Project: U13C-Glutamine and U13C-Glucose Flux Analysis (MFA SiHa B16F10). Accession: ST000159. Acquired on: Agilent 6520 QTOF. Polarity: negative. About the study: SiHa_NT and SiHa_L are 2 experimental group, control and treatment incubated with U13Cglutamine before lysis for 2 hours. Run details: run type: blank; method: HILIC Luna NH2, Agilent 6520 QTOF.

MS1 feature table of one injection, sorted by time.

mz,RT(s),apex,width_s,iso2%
665.816,1305,1.4e3,45,-
957.976,1306,1.2e3,14,-
703.807,1306,9.4e2,17,-
890.750,1306,9.3e2,4,-
361.193,1307,1.2e3,16,-
254.911,1308,1.7e3,45,-
666.815,1308,1.3e3,7,-
522.842,1308,9.7e2,12,-
648.820,1309,2.1e3,189,-
967.717,1309,1.1e3,49,70
498.846,1309,9.9e2,20,-
330.913,1309,9.2e2,12,-
942.721,1310,1.2e3,157,-
686.789,1310,9.6e2,53,-
276.935,1311,1.8e3,10,-
505.991,1311,1.7e3,21,-
542.860,1312,1.2e3,28,-
788.761,1312,1.2e3,25,-
806.993,1312,1.1e3,7,-
649.826,1312,9.9e2,11,-
664.788,1313,1.6e3,124,-
176.935,1313,1.4e3,6,-
724.805,1313,1.4e3,14,-
252.926,1313,1.3e3,141,-
378.916,1313,9.5e2,18,-
595.822,1314,1.8e3,215,-
295.892,1314,1.6e3,36,-
734.775,1314,1.2e3,44,-
707.791,1314,1.0e3,172,-
546.846,1315,2.0e3,234,-
361.904,1315,1.6e3,30,-
272.946,1315,1.2e3,10,-
288.954,1316,1.1e3,45,-
709.788,1316,9.2e2,65,-
564.856,1317,1.3e3,18,-
297.030,1317,1.3e3,145,-
459.306,1317,9.3e2,17,-
294.990,1318,1.3e3,20,-
665.808,1318,1.1e3,4,-
522.845,1318,1.1e3,32,-
452.834,1318,9.7e2,8,-
272.886,1319,1.9e3,87,-
685.790,1319,1.3e3,211,-
233.063,1319,1.2e3,6,-
482.892,1319,1.2e3,26,-
724.796,1319,9.7e2,9,-
438.964,1319,9.1e2,11,-
588.856,1321,1.1e3,27,-
255.235,1321,9.5e2,56,-
360.934,1322,1.1e3,20,-
594.779,1323,1.5e3,8,-
263.104,1323,1.0e3,7,-
168.967,1324,1.8e3,101,-
787.765,1324,1.6e3,199,-
294.986,1324,1.1e3,14,-
146.031,1324,1.0e3,52,-
443.872,1325,1.9e3,197,-
254.907,1325,1.8e3,10,-
478.840,1325,1.4e3,103,-
157.125,1326,1.0e3,32,-
300.970,1326,9.2e2,39,-
724.809,1326,9.1e2,6,-
265.007,1327,1.5e3,36,-
957.970,1327,1.2e3,22,-
392.854,1327,1.2e3,39,-
504.839,1327,1.1e3,26,-
649.820,1327,1.1e3,66,-
96.972,1327,1.0e3,61,-
211.078,1327,1.0e3,16,-
296.887,1327,9.9e2,56,-
276.930,1328,2.0e3,44,-
605.815,1328,2.0e3,320,-
890.737,1328,1.0e3,22,-
542.864,1329,1.2e3,8,-
448.990,1329,1.2e3,30,-
554.822,1329,1.0e3,81,-
277.123,1330,1.1e3,88,-
138.985,1330,1.1e3,33,-
724.796,1330,1.0e3,44,-
350.915,1331,1.2e3,19,-
576.821,1331,9.9e2,8,-
177.042,1332,1.6e3,4,-
728.795,1332,1.4e3,146,-
417.872,1332,1.2e3,43,-
404.973,1332,1.0e3,7,-
361.193,1332,9.5e2,33,-
666.823,1333,1.6e3,24,-
806.772,1333,1.2e3,32,-
564.851,1333,1.2e3,27,-
449.286,1334,1.0e3,10,-
563.853,1335,1.5e3,25,-
421.867,1335,1.2e3,91,-
907.748,1335,1.2e3,150,-
438.962,1335,1.0e3,24,-
486.881,1335,9.2e2,8,-
516.848,1336,1.9e3,48,-
374.856,1336,1.3e3,42,-
703.797,1336,1.1e3,39,-
957.971,1337,1.6e3,27,-
332.887,1337,1.0e3,11,-
